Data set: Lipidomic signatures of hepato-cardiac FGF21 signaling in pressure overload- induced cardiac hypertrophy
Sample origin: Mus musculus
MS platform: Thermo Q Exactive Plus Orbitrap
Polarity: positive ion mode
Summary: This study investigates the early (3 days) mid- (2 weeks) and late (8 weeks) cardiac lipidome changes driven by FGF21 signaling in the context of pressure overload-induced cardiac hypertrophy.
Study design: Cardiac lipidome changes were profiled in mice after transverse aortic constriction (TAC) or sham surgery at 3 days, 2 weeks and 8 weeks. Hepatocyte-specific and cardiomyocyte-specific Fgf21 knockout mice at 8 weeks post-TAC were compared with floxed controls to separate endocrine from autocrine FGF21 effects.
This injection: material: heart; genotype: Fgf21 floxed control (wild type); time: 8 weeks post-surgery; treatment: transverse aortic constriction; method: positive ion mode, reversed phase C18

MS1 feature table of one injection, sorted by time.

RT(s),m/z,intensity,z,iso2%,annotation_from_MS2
23,264.2182,1.6e6,-,-,
32,229.1549,3.7e7,-,-,
32,162.1127,2.0e7,-,-,C7H16NO3+
32,251.1377,2.4e6,-,-,C11H20N2NaO3+
34,204.1708,2.7e6,-,-,
40,264.2182,1.8e6,-,-,
46,346.3105,5.5e6,-,-,
50,304.2998,4.2e6,-,-,C21H38N [M]+
55,374.3418,2.5e6,-,-,
57,510.2834,8.4e6,1,-,
57,625.3830,1.7e6,-,-,
59,398.3267,8.3e6,-,-,CAR 16:1; C23H43NO4 [M+H]+
59,184.0737,2.3e6,-,-,
61,520.3403,5.4e7,1,-,LPC 18:2; C26H50NO7P [M+H]+
61,332.3311,3.3e7,1,-,
61,235.1918,2.0e6,-,-,
68,466.2932,3.9e7,1,-,LPE 17:1; C22H44NO7P [M+H]+
74,496.3400,2.3e8,1,5,
74,400.3425,2.8e7,-,-,CAR 16:0; C23H46NO4 [M]+
74,518.3224,3.1e6,-,-,LPC 16:0; C24H50NO7P [M+Na]+
74,184.0736,2.3e6,-,-,
76,522.3562,1.6e7,1,-,LPC 18:1; C26H52NO7P [M+H]+
78,426.3581,1.7e7,-,-,CAR 18:1; C25H47NO4 [M+H]+
82,360.3625,1.2e7,1,-,
86,510.3562,7.9e6,1,-,
86,235.1918,1.9e6,-,-,
103,524.3713,1.4e8,1,5,
103,428.3738,6.0e6,-,-,
103,546.3538,3.3e6,-,-,
108,482.3248,7.8e6,-,-,
114,388.3941,8.5e6,-,-,
114,235.1918,2.1e6,-,-,
121,538.3876,2.2e6,-,-,LPC 19:0; C27H56NO7P [M+H]+
146,552.4033,3.7e6,-,-,LPC 20:0; C28H58NO7P [M+H]+
155,235.1918,2.0e6,-,-,
161,264.2183,1.6e6,-,-,
165,221.1762,2.2e6,-,-,C12H21N4+
165,238.2026,1.3e6,-,-,
167,186.1240,3.1e6,-,-,
167,235.1918,2.5e6,-,-,
167,177.1238,2.1e6,-,-,
167,230.1502,1.6e6,-,-,
197,368.4252,3.7e6,1,-,C25H54N+
212,338.3417,2.6e6,-,-,
219,235.1918,2.3e6,-,-,
219,264.2182,2.0e6,-,-,
251,828.5553,8.5e6,1,14,PC 40:9; C48H78NO8P [M+H]+
253,221.1762,2.1e6,-,-,C12H21N4+
255,235.1919,2.5e6,-,-,
262,235.1917,2.4e6,-,-,
264,786.5082,1.4e7,1,-,PE 40:9; C45H72NO8P [M+H]+
264,878.5709,1.0e7,1,-,PC 44:12; C52H80NO8P [M+H]+
264,754.5394,2.2e6,1,-,
268,804.5551,7.6e6,1,-,PC 38:7; C46H78NO8P [M+H]+
268,235.1918,2.2e6,-,-,
274,778.5395,8.1e6,1,-,PC 36:6; C44H76NO8P [M+H]+
277,780.5553,2.7e7,1,12,
281,854.5707,9.9e6,1,16,PC 42:10; C50H80NO8P [M+H]+
281,701.5603,7.7e6,1,-,SM 34:2;O2; C39H77N2O6P [M+H]+
287,804.5551,1.8e7,1,13,PC 38:7; C46H78NO8P [M+H]+
287,880.5865,2.0e6,-,-,PC 44:11; C52H82NO8P [M+H]+
290,599.5043,2.1e6,-,-,
290,754.5393,1.2e6,-,-,
292,264.2183,2.0e6,-,-,
294,738.5083,1.7e6,-,-,
294,853.5552,1.6e6,-,-,
296,830.5652,7.3e8,1,12,
296,184.0736,1.3e7,-,-,
298,762.5083,1.3e7,1,-,
298,812.5249,4.0e6,1,-,
298,625.5201,1.6e6,-,-,
300,852.5518,2.6e6,-,-,
302,730.5395,9.1e6,1,-,PC 32:2; C40H76NO8P [M+H]+
306,689.5607,4.9e6,1,-,
307,208.1447,1.7e6,-,-,
307,208.1335,1.3e6,-,-,
309,792.5553,2.2e7,1,13,C45H79NO8P+
313,623.5044,2.2e6,1,-,
313,937.6293,1.9e6,1,-,
313,810.5057,1.7e6,-,-,
315,788.5237,2.0e8,1,12,
315,856.5865,6.9e6,1,-,PC 42:9; C50H82NO8P [M+H]+
315,903.6237,2.6e6,1,-,
315,764.5606,1.5e6,-,-,PC O-36:6; C44H78NO7P [M+H]+
317,806.5701,1.0e8,1,13,PC 38:6; C46H80NO8P [M+H]+
317,756.5555,3.2e7,1,11,PC 34:3; C42H78NO8P [M+H]+
317,780.5557,3.2e7,1,-,PC 36:5; C44H78NO8P [M+H]+
317,790.5756,1.3e6,1,-,
319,738.5082,2.0e6,-,-,
321,832.5867,1.4e7,1,16,PC 40:7; C48H82NO8P [M+H]+
321,762.5084,2.2e6,-,-,PE 38:7; C43H72NO8P [M+H]+
323,818.5709,8.2e6,1,15,C47H81NO8P+
323,719.5710,2.4e6,-,-,
323,720.4976,1.7e6,-,-,
326,575.5044,1.2e7,1,-,C37H68O5 [M+H-H2O]+
326,862.6184,4.6e6,1,-,
326,806.5910,3.1e6,1,-,
326,764.5450,2.9e6,-,-,
326,235.1919,2.6e6,-,-,
326,264.2183,2.1e6,-,-,
326,747.5180,1.5e6,-,-,
328,814.5756,5.8e6,1,-,
328,750.5084,2.3e6,-,-,
330,782.5704,1.7e8,1,12,
330,768.5555,3.4e6,1,-,
330,804.5531,2.5e6,1,-,
334,746.5132,1.3e6,-,-,
336,764.5242,1.6e7,1,12,
336,814.5397,5.7e6,1,-,C47H77NO8P+
338,738.5082,3.3e6,1,-,PE 36:5; C41H72NO8P [M+H]+
341,790.5399,9.4e6,1,-,
341,776.5242,5.0e6,1,-,
341,197.1288,2.2e6,-,-,C10H17N2O2+
341,186.1240,1.2e6,-,-,
341,816.5915,1.2e6,1,-,
343,776.5603,1.8e6,-,-,
345,744.5553,1.3e7,1,-,C41H79NO8P+
345,794.5715,2.8e6,1,-,
345,822.6005,1.3e6,-,-,
347,858.6027,1.3e6,-,-,PC 42:8; C50H84NO8P [M+H]+
349,806.5658,2.8e9,1,11,
349,703.5771,1.8e8,1,9,
349,184.0735,5.5e7,1,-,C5H15NO4P+
349,201.7665,1.7e6,-,-,
351,740.5238,1.0e7,1,9,PE 36:4; C41H74NO8P [M+H]+
351,651.5360,2.0e6,1,-,
351,790.5775,1.4e6,1,-,PC O-38:7; C46H80NO7P [M+H]+
353,369.3516,3.5e6,1,-,C27H45+
355,772.5293,3.3e7,1,12,
359,706.5396,9.8e6,1,9,PC 30:0; C38H76NO8P [M+H]+
359,770.5713,7.4e6,1,11,C43H81NO8P+
360,832.5851,1.5e8,1,14,PC 40:7; C48H82NO8P [M+H]+
360,828.5513,2.1e6,1,-,
360,746.5135,1.9e6,1,-,
360,778.5763,1.3e6,1,-,
362,255.1703,1.4e6,-,-,
364,267.2543,1.5e6,-,-,
366,729.5920,8.9e6,1,9,SM 36:2;O2; C41H81N2O6P [M+H]+
366,202.1440,1.6e6,-,-,
368,836.5446,5.0e7,1,14,PS 40:6; C46H78NO10P [M+H]+
368,951.6450,4.6e6,1,-,
368,235.1917,2.4e6,-,-,
368,190.1341,1.9e6,-,-,
368,239.1866,1.8e6,-,-,
368,253.1659,1.6e6,-,-,
370,734.5136,3.3e6,-,-,
370,651.5357,2.2e6,1,-,
370,792.5543,2.0e6,-,-,
372,732.5554,4.1e7,1,9,
372,766.5753,3.4e6,1,-,C44H81NO7P+
374,904.5919,1.5e7,1,11,
374,858.6014,1.1e7,1,15,PC 42:8; C50H84NO8P [M+H]+
374,879.6230,8.2e6,1,16,
374,685.6256,1.2e6,-,-,
376,782.5683,1.2e9,1,14,
376,764.5236,7.7e8,1,12,PE 38:6; C43H74NO8P [M+H]+
376,627.5358,5.7e7,1,10,
376,887.5652,1.0e7,1,15,
376,623.5043,7.7e6,1,13,
376,946.6389,4.2e6,1,-,
376,1002.6651,3.4e6,1,-,
376,858.5825,1.6e6,-,-,
380,748.5293,4.5e6,-,-,
382,722.5136,5.6e6,1,-,
384,808.5845,3.8e8,1,13,
386,790.5392,3.9e8,1,11,
386,705.5923,2.6e7,1,8,SM 34:0;O2; C39H81N2O6P [M+H]+
386,820.5852,1.8e7,1,13,C47H83NO8P+
386,905.6394,4.6e6,1,-,
386,649.5202,4.3e6,1,-,
386,774.5444,2.6e6,1,-,
388,603.5357,1.1e7,1,-,C39H71O4+
388,880.5920,1.7e6,-,-,PI 36:2; C45H83O13P [M+NH4]+
388,863.5660,1.6e6,-,-,
392,790.5746,2.8e8,1,13,PC O-38:7; C46H80NO7P [M+H]+
392,184.0736,4.4e7,1,-,
392,834.6021,6.7e6,-,-,PC 40:6; C48H84NO8P [M+H]+
394,758.5667,1.5e9,1,10,
394,577.5201,3.9e7,1,8,C37H69O4+
394,766.5586,6.8e6,1,10,PG 34:1; C40H77O10P [M+NH4]+
394,749.5348,3.9e6,1,-,
394,864.6338,2.6e6,1,18,
394,808.6057,2.0e6,-,-,
398,812.5441,3.5e6,1,-,
398,780.5535,1.5e6,1,-,
400,724.5296,5.1e6,1,-,
400,838.5610,2.1e6,1,-,
402,717.5924,1.3e7,1,10,SM 35:1;O2; C40H81N2O6P [M+H]+
402,816.5568,5.5e6,1,-,
404,740.5249,8.0e7,1,10,PE 36:4; C41H74NO8P [M+H]+
404,820.5862,7.1e7,1,14,C47H83NO8P+
404,816.5916,2.4e7,1,14,PC O-40:8; C48H82NO7P [M+H]+
404,855.6235,1.9e6,-,-,
406,784.5852,3.0e8,1,13,
406,651.5360,5.7e6,1,-,
406,965.6606,3.3e6,1,-,
406,867.5873,3.1e6,1,-,
406,850.5610,2.3e6,1,-,
406,909.6347,1.5e6,1,-,
409,846.6021,1.4e6,1,-,
411,720.5553,9.5e6,1,11,PC 31:0; C39H78NO8P [M+H]+
411,788.5452,2.1e6,1,-,PS 36:2; C42H78NO10P [M+H]+
411,202.1440,1.6e6,-,-,
413,792.5910,6.4e7,1,12,PC O-38:6; C46H82NO7P [M+H]+
413,603.5358,4.2e6,1,-,C39H71O4+
413,209.1287,1.5e6,-,-,
415,766.5399,6.7e7,1,12,
415,778.5398,4.8e6,1,-,PE 39:6; C44H76NO8P [M+H]+
415,235.1918,2.4e6,-,-,
415,881.6400,2.1e6,1,-,
419,629.5514,4.6e6,1,-,
419,273.2074,1.5e6,-,-,
419,195.1858,1.4e6,-,-,
421,716.5248,6.6e7,1,10,PE 34:2; C39H74NO8P [M+H]+
421,808.5863,4.9e7,1,20,
421,818.6072,1.2e7,1,13,PC O-40:7; C48H84NO7P [M+H]+
421,792.5570,5.5e6,1,13,C45H79NO8P+
421,743.6085,2.1e6,-,-,SM 37:2;O2; C42H83N2O6P [M+H]+
421,831.6238,1.8e6,-,-,
423,1464.0445,3.9e6,1,49,
425,748.5274,4.4e8,1,13,
425,766.5755,4.4e7,1,12,C44H81NO7P+
425,1496.0497,7.7e6,1,34,
425,863.6289,5.3e6,1,19,
425,266.2843,2.8e6,-,-,
425,607.5096,2.6e6,1,-,
425,364.2612,2.2e6,-,-,
425,385.2739,2.2e6,-,-,
425,508.2831,1.3e6,-,-,
425,526.2938,1.3e6,-,-,
425,186.1239,1.2e6,-,-,
427,228.1708,9.9e6,-,-,
427,746.5721,6.9e6,1,-,
427,250.2026,2.2e6,-,-,
427,214.1552,1.8e6,-,-,
427,770.5108,1.3e6,1,-,
428,242.1863,5.2e6,-,-,
428,263.1867,1.2e6,-,-,
430,778.5396,4.2e7,1,13,PE 39:6; C44H76NO8P [M+H]+
430,301.2387,1.1e6,-,-,
432,235.1918,2.6e6,-,-,
432,253.2023,2.2e6,-,-,
434,742.5402,3.5e7,1,10,
434,796.5861,2.5e7,1,13,C45H83NO8P+
434,804.5910,3.0e6,-,-,
434,190.1342,2.1e6,-,-,
434,857.6392,1.2e6,-,-,
436,774.5447,1.5e8,1,13,C45H77NO7P+
436,889.6444,1.9e6,1,-,
436,293.2528,1.8e6,-,-,
436,272.2220,1.6e6,-,-,
436,229.1742,1.3e6,-,-,
436,941.6603,1.1e6,-,-,
438,208.1446,1.7e6,-,-,
438,267.2543,1.6e6,-,-,
438,239.1754,1.5e6,-,-,
438,796.5268,1.5e6,1,-,
438,208.1334,1.3e6,-,-,
438,804.5558,1.3e6,-,-,
440,217.1701,6.6e6,1,-,C14H21N2+
440,822.6024,4.2e6,1,-,C47H85NO8P+
440,283.2492,1.6e6,-,-,
442,151.1232,3.6e6,-,-,C9H15N2+
442,278.2339,3.1e6,1,-,
442,238.1632,1.5e6,-,-,
444,233.1650,2.1e6,-,-,
444,277.2387,1.8e6,-,-,
444,240.1707,1.7e6,-,-,
444,252.1231,1.6e6,-,-,
444,198.1603,1.5e6,-,-,
444,215.1393,1.4e6,-,-,
444,229.1549,1.4e6,-,-,
445,222.1603,3.1e7,1,-,C12H20N3O+
445,766.5398,1.4e7,1,9,C43H77NO8P+
445,750.5451,1.1e7,1,11,C43H77NO7P+
445,256.2020,8.1e6,-,-,
445,270.2176,4.8e6,-,-,
445,204.1578,4.5e6,-,-,
445,277.2023,4.2e6,-,-,
445,237.1791,3.8e6,-,-,
445,251.1755,2.6e6,-,-,
445,199.1444,2.6e6,-,-,
445,253.1659,1.7e6,-,-,
445,243.1704,1.7e6,-,-,
445,255.2179,1.5e6,-,-,
445,177.1237,1.3e6,-,-,
445,282.1812,1.2e6,-,-,
445,169.1418,1.1e6,-,-,
447,742.5760,2.1e7,1,10,
447,182.1655,3.0e6,-,-,
447,284.2333,2.7e6,-,-,
447,264.2071,2.7e6,1,-,
447,185.1287,2.1e6,-,-,
447,221.1762,2.0e6,-,-,C12H21N4+
447,264.2183,2.0e6,-,-,
447,248.2122,2.0e6,-,-,
447,206.1542,1.9e6,-,-,
447,240.2070,1.2e6,-,-,
447,227.1867,1.2e6,-,-,
447,281.2336,1.2e6,-,-,
449,250.1915,6.7e6,-,-,
449,204.1498,5.3e6,-,-,
449,226.1996,1.6e6,-,-,
449,267.2179,1.3e6,-,-,
449,253.1547,1.3e6,-,-,
451,275.2231,1.5e6,-,-,
453,772.5866,3.7e7,1,10,C43H83NO8P+
453,794.6074,1.6e7,1,12,
453,768.5917,6.5e6,1,-,PC O-36:4; C44H82NO7P [M+H]+
453,804.5917,4.9e6,1,-,C47H83NO7P+
453,776.5612,2.9e6,1,-,
453,800.5605,1.4e6,-,-,
455,856.5820,1.9e6,-,-,C48H84NO8P [M+Na]+
457,724.5292,3.4e7,1,10,
457,810.6030,1.2e7,1,12,
459,834.5965,2.5e9,1,11,
459,184.0735,4.1e7,1,-,
461,731.6080,4.5e7,1,11,SM 36:1;O2; C41H83N2O6P [M+H]+
461,837.5919,4.8e6,-,-,
461,208.7742,1.7e6,-,-,
463,744.5915,6.0e6,1,13,
465,754.5391,5.9e6,1,-,PE 37:4; C42H76NO8P [M+H]+
467,750.5443,4.8e7,1,11,
467,860.6159,1.0e7,1,15,
467,768.5557,1.8e6,1,-,
469,734.5710,3.2e8,1,11,
469,790.7743,5.0e6,1,28,
469,762.5443,4.6e6,1,-,C44H77NO7P+
469,789.7684,3.5e6,-,-,
469,780.5552,1.8e6,-,-,
471,1468.1328,4.1e6,1,39,
475,770.6070,2.4e6,1,-,
475,279.2180,1.8e6,-,-,
475,267.2543,1.4e6,-,-,
475,283.2492,1.4e6,-,-,
477,776.5595,7.6e6,1,10,
477,306.2652,3.9e6,-,-,
477,291.2179,1.2e6,-,-,
479,1494.1484,1.7e6,1,38,
479,238.1632,1.4e6,-,-,
480,700.5293,1.8e7,1,10,
480,782.5678,2.6e6,1,-,C42H82NNaO8P+
482,757.6260,1.4e7,1,8,SM 38:2;O2; C43H85N2O6P [M+H]+
482,1460.1070,1.5e6,1,-,
484,760.5833,8.7e8,1,11,PC 34:1; C42H82NO8P [M+H]+
484,730.5405,3.5e6,1,-,
484,798.6011,1.2e6,1,-,
486,752.5617,3.1e6,1,-,
486,820.5871,1.6e6,1,-,
488,762.5454,1.3e7,1,11,
488,783.6385,1.4e6,1,-,SM 40:3;O2; C45H87N2O6P [M+H]+
490,520.5096,1.3e6,-,-,Cer 34:1;O2; C34H67NO3 [M+H-H2O]+
492,726.5446,6.3e6,1,10,
496,810.6000,1.1e9,1,14,PC 38:4; C46H84NO8P [M+H]+
498,792.5544,1.1e9,1,12,PE 40:6; C45H78NO8P [M+H]+
498,651.5361,1.2e7,1,11,
498,907.6549,9.7e6,1,18,
498,907.6321,1.5e6,1,-,
502,818.5698,1.3e7,1,14,C47H81NO8P+
504,836.6157,2.2e8,1,13,
504,809.6557,1.1e6,-,-,
506,750.5451,5.8e6,1,11,
510,848.6175,6.7e6,1,15,C49H87NO8P+
510,264.2182,1.8e6,-,-,
514,733.6235,2.8e6,1,-,SM 36:0;O2; C41H85N2O6P [M+H]+
514,605.5513,2.6e6,1,-,C39H74O5 [M+H-H2O]+
515,818.6066,2.3e7,1,13,PC O-40:7; C48H84NO7P [M+H]+
515,794.6074,1.4e6,1,-,
517,786.5979,7.7e8,1,11,C44H85NO8P+
521,718.5396,1.1e7,1,9,
521,812.6175,1.0e7,1,16,
521,808.5828,2.7e6,1,-,
527,778.5554,1.6e7,1,12,
527,663.4548,8.2e6,1,11,
527,722.5285,3.6e6,1,-,
527,738.5444,1.8e6,1,-,
527,790.5549,1.1e6,-,-,
529,235.1918,2.6e6,-,-,
533,768.5533,4.6e8,1,12,
533,848.6176,6.5e7,1,14,C49H87NO8P+
533,883.6549,9.2e6,1,17,
533,627.5359,7.0e6,1,11,
535,745.6239,2.0e7,1,10,SM 37:1;O2; C42H85N2O6P [M+H]+
535,341.3051,1.3e6,-,-,
536,718.5761,6.1e6,1,-,PC O-32:1; C40H80NO7P [M+H]+
536,771.6390,2.1e6,1,-,
536,790.5370,1.4e6,1,-,
536,764.5616,1.2e6,-,-,
538,794.5705,5.5e7,1,12,PE 40:5; C45H80NO8P [M+H]+
538,235.1919,2.5e6,-,-,C13H23N4+
540,748.5867,3.2e6,1,-,PC 33:0; C41H82NO8P [M+H]+
540,909.6711,1.3e6,1,-,
546,806.5708,4.7e6,1,13,C46H81NO8P+
546,820.6232,3.5e6,1,-,PC O-40:6; C48H86NO7P [M+H]+
546,634.5417,2.3e6,-,-,
552,766.5371,1.5e6,-,-,
554,744.5902,3.1e7,1,11,
554,862.6334,4.3e6,1,-,PC 42:6; C50H88NO8P [M+H]+
554,790.6121,1.5e6,1,-,
555,744.5563,1.5e8,1,11,
